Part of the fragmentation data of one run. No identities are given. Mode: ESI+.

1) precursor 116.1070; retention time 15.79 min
58.066=39 | 59.073=21 | 116.107=100

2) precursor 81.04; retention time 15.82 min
53.998=10 | 54.034=100 | 71.892=6

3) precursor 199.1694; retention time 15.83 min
53.003=10 | 55.054=16 | 69.070=100 | 111.116=67 | 179.129=7

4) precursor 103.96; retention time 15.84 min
58.065=58 | 62.060=100 | 87.056=19

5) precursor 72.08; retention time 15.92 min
51.899=1 | 54.205=1 | 54.915=1 | 55.055=26 | 57.058=17 | 72.081=100

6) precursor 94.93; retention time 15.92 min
53.918=3 | 53.998=65 | 54.034=39 | 68.050=9 | 94.929=100

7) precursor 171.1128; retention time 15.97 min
55.055=13 | 57.057=13 | 72.044=31 | 84.081=9 | 89.071=5 | 108.080=6 | 111.092=13 | 125.108=99 | 171.113=100

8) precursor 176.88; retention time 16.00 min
84.081=100 | 94.065=98 | 118.154=12 | 149.025=14

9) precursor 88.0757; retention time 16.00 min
70.065=66 | 71.049=4 | 88.075=100

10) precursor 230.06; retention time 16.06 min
60.056=64 | 61.979=4 | 63.995=6 | 88.990=6 | 116.001=58 | 161.023=30 | 189.017=100

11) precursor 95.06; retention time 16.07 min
53.998=100 | 54.034=39 | 68.050=10 | 95.060=79

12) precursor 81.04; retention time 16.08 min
53.998=16 | 54.034=100 | 77.049=7

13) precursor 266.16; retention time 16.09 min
60.081=16 | 87.044=7 | 104.107=57 | 106.065=3 | 266.159=100

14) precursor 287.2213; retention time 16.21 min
53.002=5 | 55.055=15 | 69.070=96 | 111.116=100

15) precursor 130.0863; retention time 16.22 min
54.011=4 | 56.050=6 | 57.070=12 | 67.054=7 | 74.096=6 | 84.081=100 | 130.087=30

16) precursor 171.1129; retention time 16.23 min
55.055=11 | 57.058=6 | 72.044=31 | 84.081=17 | 89.071=16 | 108.080=15 | 111.092=5 | 125.107=100 | 171.113=79

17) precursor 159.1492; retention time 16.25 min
55.055=25 | 60.081=17 | 72.044=10 | 83.049=100 | 86.097=16 | 100.075=76 | 159.150=37

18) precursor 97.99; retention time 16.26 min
56.050=50 | 56.965=100 | 96.080=12

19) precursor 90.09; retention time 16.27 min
70.065=12 | 72.081=100 | 90.091=51

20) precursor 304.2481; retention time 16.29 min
53.003=5 | 55.054=11 | 69.070=75 | 111.116=100 | 199.168=13

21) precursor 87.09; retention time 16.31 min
53.039=11 | 70.065=100 | 87.092=17

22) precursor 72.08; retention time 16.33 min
55.055=27 | 57.058=14 | 59.203=1 | 64.215=1 | 72.081=100

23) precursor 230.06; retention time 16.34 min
60.056=61 | 63.995=7 | 86.035=4 | 108.043=7 | 116.001=69 | 134.827=4 | 161.023=29 | 189.017=100

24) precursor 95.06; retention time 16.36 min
53.998=100 | 54.034=30 | 68.049=8 | 84.943=6 | 95.060=50

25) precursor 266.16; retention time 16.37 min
60.081=17 | 73.029=4 | 79.039=2 | 85.029=3 | 87.044=7 | 104.107=47 | 266.159=100

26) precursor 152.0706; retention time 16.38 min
59.049=7 | 65.039=28 | 69.070=9 | 92.049=8 | 108.080=35 | 110.060=100 | 111.044=9 | 120.081=6 | 136.075=10 | 152.071=52

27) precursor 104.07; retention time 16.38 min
58.066=100 | 60.081=94 | 62.060=17

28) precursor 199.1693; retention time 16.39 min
53.003=8 | 55.055=14 | 69.070=100 | 111.116=67

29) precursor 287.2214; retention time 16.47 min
53.003=4 | 55.055=11 | 69.070=92 | 111.116=100

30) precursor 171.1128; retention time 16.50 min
55.054=9 | 57.057=11 | 72.045=22 | 84.081=10 | 89.071=14 | 108.080=10 | 111.092=9 | 125.108=100 | 171.113=86

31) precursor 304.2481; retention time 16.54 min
53.003=7 | 55.054=13 | 69.070=79 | 111.116=100 | 199.169=14

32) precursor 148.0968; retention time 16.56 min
56.050=9 | 64.927=16 | 68.050=17 | 82.065=20 | 86.060=12 | 94.065=23 | 100.075=8 | 112.076=13 | 130.087=7 | 148.097=100

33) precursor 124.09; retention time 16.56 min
65.007=5 | 83.061=11 | 96.044=6 | 96.101=7 | 107.060=6 | 124.087=100

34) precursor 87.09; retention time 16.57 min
53.039=14 | 70.065=100 | 87.092=18

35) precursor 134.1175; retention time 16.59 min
56.050=20 | 72.081=21 | 74.060=41 | 92.071=30 | 116.107=18 | 134.117=100

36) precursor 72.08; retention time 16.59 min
51.581=1 | 55.055=23 | 57.058=10 | 64.988=1 | 72.081=100

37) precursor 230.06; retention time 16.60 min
60.056=65 | 63.995=5 | 75.944=5 | 100.990=10 | 116.001=78 | 117.957=5 | 155.040=6 | 161.023=33 | 171.007=7 | 189.016=100

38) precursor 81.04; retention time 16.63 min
53.974=6 | 53.998=13 | 54.034=100

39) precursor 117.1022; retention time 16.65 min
55.054=7 | 58.065=7 | 59.049=6 | 72.044=30 | 72.080=10 | 73.084=4 | 74.096=8 | 100.076=100 | 100.112=27 | 117.103=6

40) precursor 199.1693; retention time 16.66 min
53.002=7 | 55.055=16 | 69.070=100 | 83.086=4 | 111.116=71

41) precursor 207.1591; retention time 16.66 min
55.055=9 | 57.070=31 | 83.086=6 | 89.059=100 | 101.096=9 | 107.071=6 | 133.086=11 | 151.096=11 | 186.975=6 | 201.769=6

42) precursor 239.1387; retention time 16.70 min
84.081=100 | 105.033=9 | 110.060=43 | 130.087=34 | 134.889=5 | 193.135=7 | 239.138=32

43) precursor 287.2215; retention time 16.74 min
53.003=7 | 55.055=15 | 69.070=92 | 111.116=100 | 254.915=5

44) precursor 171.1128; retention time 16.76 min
55.055=10 | 57.057=14 | 72.045=30 | 83.085=11 | 84.081=6 | 89.071=13 | 108.080=13 | 111.092=14 | 125.108=100 | 171.113=100

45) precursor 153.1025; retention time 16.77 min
124.076=21 | 136.075=100 | 153.102=15

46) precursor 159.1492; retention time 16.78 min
55.055=28 | 60.081=17 | 72.044=8 | 83.049=100 | 100.075=72 | 159.150=29

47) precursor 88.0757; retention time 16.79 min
70.065=67 | 88.075=100

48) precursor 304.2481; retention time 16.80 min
53.002=5 | 55.054=11 | 69.070=80 | 111.116=100 | 199.168=13

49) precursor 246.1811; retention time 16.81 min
58.066=35 | 59.073=7 | 60.081=5 | 72.080=6 | 84.081=10 | 85.052=4 | 100.076=51 | 117.103=42 | 118.086=6 | 246.182=100

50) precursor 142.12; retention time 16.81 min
58.008=4 | 96.081=45 | 123.843=5 | 124.112=26 | 142.123=100

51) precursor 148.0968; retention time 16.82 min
56.050=10 | 64.928=13 | 68.050=16 | 82.065=18 | 86.060=14 | 94.065=23 | 100.075=7 | 112.076=14 | 130.087=10 | 148.097=100

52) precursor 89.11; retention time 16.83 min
55.054=13 | 72.044=13 | 72.081=100

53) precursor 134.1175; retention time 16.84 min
56.050=15 | 60.081=7 | 70.065=2 | 71.069=6 | 72.081=17 | 74.060=30 | 75.044=2 | 92.071=24 | 116.107=11 | 134.117=100

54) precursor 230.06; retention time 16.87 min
60.056=71 | 61.979=6 | 63.995=10 | 88.990=11 | 100.952=7 | 116.001=67 | 143.036=7 | 161.023=33 | 189.016=100 | 203.069=7

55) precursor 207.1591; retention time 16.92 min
53.003=5 | 55.055=8 | 57.070=27 | 83.061=6 | 89.060=100 | 124.087=7 | 133.086=23 | 140.872=6 | 145.122=6 | 151.096=6

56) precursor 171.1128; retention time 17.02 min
55.054=14 | 57.057=9 | 72.045=25 | 84.081=10 | 89.071=11 | 108.080=11 | 111.092=11 | 125.108=100 | 171.113=94

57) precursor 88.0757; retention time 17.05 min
70.065=69 | 71.049=3 | 88.076=100

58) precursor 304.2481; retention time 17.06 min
53.002=6 | 55.054=12 | 69.070=72 | 111.116=100 | 199.168=14

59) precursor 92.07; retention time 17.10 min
56.050=69 | 74.060=93 | 82.761=5 | 92.071=100

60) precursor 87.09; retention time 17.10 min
53.039=12 | 70.065=100 | 87.092=14

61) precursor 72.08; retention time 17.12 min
55.055=19 | 57.058=10 | 72.081=100

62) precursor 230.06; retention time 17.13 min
51.940=5 | 60.056=78 | 61.979=7 | 82.992=6 | 116.001=65 | 161.023=36 | 189.016=100 | 194.055=6

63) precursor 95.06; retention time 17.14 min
53.998=100 | 54.034=31 | 68.050=11 | 79.909=6 | 95.060=87

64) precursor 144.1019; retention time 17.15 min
53.039=2 | 55.018=2 | 67.054=2 | 79.054=15 | 81.070=42 | 109.065=20 | 126.092=16 | 127.075=4 | 144.101=100

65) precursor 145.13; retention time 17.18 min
62.929=99 | 80.058=5 | 82.073=14 | 86.097=4 | 103.955=5 | 110.068=7 | 121.967=100 | 127.095=6

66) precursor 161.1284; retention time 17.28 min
72.081=100 | 84.081=47 | 144.102=19 | 161.129=5

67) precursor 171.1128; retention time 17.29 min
55.055=10 | 57.058=10 | 72.045=20 | 84.080=7 | 89.071=6 | 108.080=9 | 111.092=13 | 125.107=100 | 171.113=84

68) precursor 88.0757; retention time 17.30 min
70.065=67 | 71.049=4 | 88.075=100

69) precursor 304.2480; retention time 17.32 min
53.002=5 | 55.054=10 | 69.070=67 | 111.116=100 | 199.168=13

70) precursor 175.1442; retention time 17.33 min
70.065=14 | 72.081=100 | 84.081=6 | 87.044=11 | 140.107=15 | 157.134=9 | 158.117=28 | 175.145=8

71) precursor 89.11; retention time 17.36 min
55.055=15 | 72.044=27 | 72.081=100

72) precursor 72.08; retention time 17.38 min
55.055=22 | 57.058=11 | 72.081=100

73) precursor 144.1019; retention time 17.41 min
53.039=3 | 67.054=3 | 79.055=21 | 81.070=51 | 91.054=3 | 98.060=3 | 109.065=21 | 126.092=19 | 127.075=4 | 144.101=100

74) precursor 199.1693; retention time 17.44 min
53.003=13 | 55.054=15 | 69.070=100 | 111.116=76

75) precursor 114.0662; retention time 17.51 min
86.060=2 | 86.071=13 | 106.976=1 | 114.066=100

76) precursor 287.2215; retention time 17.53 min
53.002=4 | 55.054=15 | 69.070=73 | 111.117=100

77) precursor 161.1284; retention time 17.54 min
72.081=100 | 84.081=46 | 144.103=21 | 161.130=5

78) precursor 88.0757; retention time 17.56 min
70.065=65 | 71.049=7 | 88.075=100

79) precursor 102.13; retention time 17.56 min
58.065=100 | 61.040=5 | 74.096=4 | 102.128=17

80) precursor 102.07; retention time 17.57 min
57.045=4 | 58.065=100 | 61.040=6

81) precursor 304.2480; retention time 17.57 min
55.054=9 | 69.070=64 | 111.116=100 | 199.168=13

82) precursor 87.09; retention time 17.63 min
53.039=11 | 58.065=5 | 70.065=100 | 87.092=19

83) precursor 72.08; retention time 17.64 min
55.055=24 | 56.050=2 | 57.058=13 | 72.081=100

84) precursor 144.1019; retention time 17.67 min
67.054=2 | 79.054=19 | 81.070=47 | 109.065=20 | 126.092=19 | 127.075=4 | 144.101=100

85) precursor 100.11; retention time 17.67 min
55.054=38 | 72.080=11 | 82.065=5 | 83.085=25 | 100.112=100

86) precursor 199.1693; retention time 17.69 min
53.002=11 | 55.054=17 | 69.070=100 | 83.086=5 | 111.116=70

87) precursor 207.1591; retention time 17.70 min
57.070=30 | 83.086=9 | 89.059=100 | 101.096=14 | 107.070=8 | 132.113=6 | 133.086=12 | 151.098=9 | 176.933=7 | 204.194=7

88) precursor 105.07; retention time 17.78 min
53.002=4 | 63.027=100 | 70.065=8 | 105.073=22

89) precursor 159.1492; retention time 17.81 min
55.054=19 | 60.081=16 | 70.065=6 | 72.044=7 | 80.050=5 | 83.049=100 | 100.075=66 | 116.071=11 | 159.149=28

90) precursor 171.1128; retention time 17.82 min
55.055=11 | 57.057=12 | 72.045=27 | 83.085=4 | 84.081=10 | 89.071=14 | 108.080=12 | 111.092=10 | 125.108=100 | 171.113=79

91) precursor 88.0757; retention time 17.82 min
70.065=65 | 71.049=3 | 88.075=100

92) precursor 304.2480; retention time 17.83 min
55.055=9 | 69.070=71 | 111.116=100 | 199.169=10

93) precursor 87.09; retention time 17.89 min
53.039=19 | 58.065=4 | 70.065=100 | 87.092=21

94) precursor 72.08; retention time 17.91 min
55.055=26 | 56.050=1 | 56.434=1 | 57.058=12 | 72.081=100

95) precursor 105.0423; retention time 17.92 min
53.003=8 | 61.011=4 | 63.027=100 | 70.065=10

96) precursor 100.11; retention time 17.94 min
55.055=45 | 72.080=33 | 82.065=8 | 83.086=9 | 100.112=100

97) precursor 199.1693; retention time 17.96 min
53.003=8 | 55.055=15 | 69.070=100 | 83.086=5 | 109.076=5 | 111.116=73

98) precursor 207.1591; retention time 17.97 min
55.055=10 | 56.088=5 | 57.070=33 | 61.061=6 | 66.891=5 | 89.060=100 | 101.096=10 | 107.070=9 | 133.086=12 | 151.098=7

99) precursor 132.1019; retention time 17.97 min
58.066=4 | 69.070=3 | 70.065=6 | 72.081=3 | 88.076=11 | 114.091=18 | 120.118=3 | 132.103=100

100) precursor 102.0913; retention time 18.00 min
57.045=9 | 58.066=75 | 60.045=5 | 61.040=17 | 74.096=9 | 102.091=100

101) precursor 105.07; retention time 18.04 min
61.028=5 | 63.027=100 | 70.065=13 | 88.076=12 | 105.073=13

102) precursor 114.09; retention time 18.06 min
72.044=7 | 86.071=90 | 104.082=14 | 114.091=100

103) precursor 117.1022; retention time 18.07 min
55.055=7 | 58.029=8 | 58.065=20 | 72.044=8 | 72.081=94 | 74.096=5 | 100.075=100 | 100.112=20 | 117.103=9

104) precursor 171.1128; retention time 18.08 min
55.055=5 | 57.058=7 | 72.044=23 | 84.081=8 | 89.071=10 | 108.080=9 | 111.092=16 | 125.108=100 | 171.113=90

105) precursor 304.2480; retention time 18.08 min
53.002=5 | 55.054=10 | 69.070=64 | 111.116=100 | 199.168=12

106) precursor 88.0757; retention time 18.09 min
70.065=62 | 71.049=3 | 88.075=100

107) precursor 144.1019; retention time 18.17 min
67.054=2 | 74.096=3 | 79.054=14 | 81.070=34 | 109.065=12 | 111.116=2 | 114.066=5 | 126.092=15 | 127.075=2 | 144.101=100

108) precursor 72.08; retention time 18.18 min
54.875=1 | 55.055=21 | 56.050=1 | 57.057=13 | 72.081=100

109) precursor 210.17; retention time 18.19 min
59.049=100 | 117.091=26 | 128.954=21 | 172.191=4

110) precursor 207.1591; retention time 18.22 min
55.055=10 | 57.070=29 | 89.060=100 | 101.096=9 | 124.087=11 | 133.086=11 | 143.029=7 | 151.098=8 | 207.162=8

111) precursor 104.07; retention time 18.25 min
58.065=63 | 59.020=8 | 60.081=100 | 62.982=10 | 104.071=15

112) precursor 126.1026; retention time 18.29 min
68.030=5 | 68.049=13 | 109.076=100 | 126.102=12

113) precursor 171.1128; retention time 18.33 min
55.054=5 | 57.058=14 | 72.045=27 | 84.081=5 | 89.071=12 | 108.080=13 | 111.092=13 | 125.108=96 | 171.113=100

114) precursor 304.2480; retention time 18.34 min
53.003=5 | 55.054=11 | 69.070=69 | 111.116=100 | 199.168=12

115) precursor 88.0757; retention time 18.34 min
70.065=75 | 71.049=6 | 88.075=100

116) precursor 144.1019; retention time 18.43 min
67.054=2 | 74.097=5 | 79.054=11 | 81.070=36 | 109.065=16 | 111.116=2 | 114.066=6 | 126.092=14 | 127.075=3 | 144.101=100

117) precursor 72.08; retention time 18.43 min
55.055=25 | 56.050=2 | 57.058=15 | 58.019=1 | 72.081=100

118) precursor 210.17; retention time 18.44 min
59.049=100 | 117.090=27 | 128.953=16 | 168.078=5 | 193.145=6

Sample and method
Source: Homo sapiens
Instrument: Q Exactive
Method: pHILIC, Q Exactive, positive mode MS/MS
Clinical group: resistant hypertension patients
Material: urine
Smoking: Smoker
Extract: chloroform/methanol/water (1:3:1)
Dataset: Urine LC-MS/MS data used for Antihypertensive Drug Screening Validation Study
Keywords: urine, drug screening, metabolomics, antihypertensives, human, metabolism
